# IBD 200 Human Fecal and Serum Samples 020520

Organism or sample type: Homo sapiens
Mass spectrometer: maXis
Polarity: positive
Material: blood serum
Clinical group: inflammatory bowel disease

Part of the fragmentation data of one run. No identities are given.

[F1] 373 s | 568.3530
moz: [86.0955, 124.9986, 146.9827, 155.0178, 184.0727, 186.0776, 361.2736, 383.2512, 507.2494, 508.2502]
h: [6, 12, 20, 4, 100, 8, 7, 4, 15, 5]

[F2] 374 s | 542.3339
moz: [86.0964, 104.1067, 146.9809, 184.0722, 337.2721, 473.1984, 483.2481, 484.2508, 485.2502, 502.3301]
h: [11, 72, 27, 25, 13, 4, 100, 27, 4, 5]

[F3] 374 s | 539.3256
moz: [86.0961, 104.1065, 146.9808, 184.0734, 337.2725, 483.2483, 484.2515, 502.3285, 509.7755, 510.2792]
h: [5, 79, 5, 6, 5, 100, 15, 9, 6, 5]

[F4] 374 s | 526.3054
moz: [104.1067, 124.9981, 184.0733, 185.0744, 186.0765, 187.0840, 297.1673, 481.2292, 523.3469, 526.3011]
h: [56, 17, 100, 51, 70, 18, 24, 30, 24, 30]

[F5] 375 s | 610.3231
moz: [104.1061, 146.9817, 248.0401, 455.1752, 467.1867, 483.2461, 484.2482, 506.7330, 542.3220, 543.3332]
h: [51, 12, 5, 6, 11, 100, 19, 5, 41, 20]

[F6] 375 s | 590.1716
moz: [104.1072, 280.1470, 289.1586, 455.1869, 506.7336, 507.2388, 531.2468, 532.2530, 542.3247, 588.3096]
h: [100, 37, 18, 11, 21, 16, 100, 42, 11, 11]

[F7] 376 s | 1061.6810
moz: [104.1064, 184.0710, 483.2507, 520.3408, 521.3436, 542.3217, 543.3256, 544.3393, 545.3405, 623.4409]
h: [25, 4, 6, 62, 15, 100, 29, 57, 16, 4]

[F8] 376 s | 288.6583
moz: [104.1060, 112.9911, 125.0000, 136.9322, 162.9458, 180.9569, 184.0730, 192.9552, 198.9683, 240.1008]
h: [55, 46, 28, 12, 17, 15, 100, 16, 19, 15]

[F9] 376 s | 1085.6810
moz: [104.1067, 507.2474, 520.3401, 542.3214, 543.3256, 544.3389, 545.3411, 566.3223, 567.3278, 568.3357]
h: [74, 11, 26, 100, 38, 100, 31, 99, 27, 20]

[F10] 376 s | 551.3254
moz: [86.0958, 104.1063, 184.0717, 337.2739, 479.1862, 502.3309, 507.2437, 521.7789, 522.2754, 526.3322]
h: [9, 100, 8, 7, 8, 14, 11, 20, 12, 14]

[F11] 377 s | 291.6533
moz: [86.0967, 104.1066, 112.9899, 125.0003, 136.9295, 162.9451, 180.9552, 184.0726, 192.9562, 210.9692]
h: [35, 75, 47, 26, 24, 41, 24, 100, 28, 21]

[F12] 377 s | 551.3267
moz: [104.1062, 105.1074, 184.0697, 483.2532, 500.2238, 502.3267, 521.7813, 522.2778, 526.3275, 527.3378]
h: [100, 8, 10, 8, 7, 21, 16, 9, 14, 6]
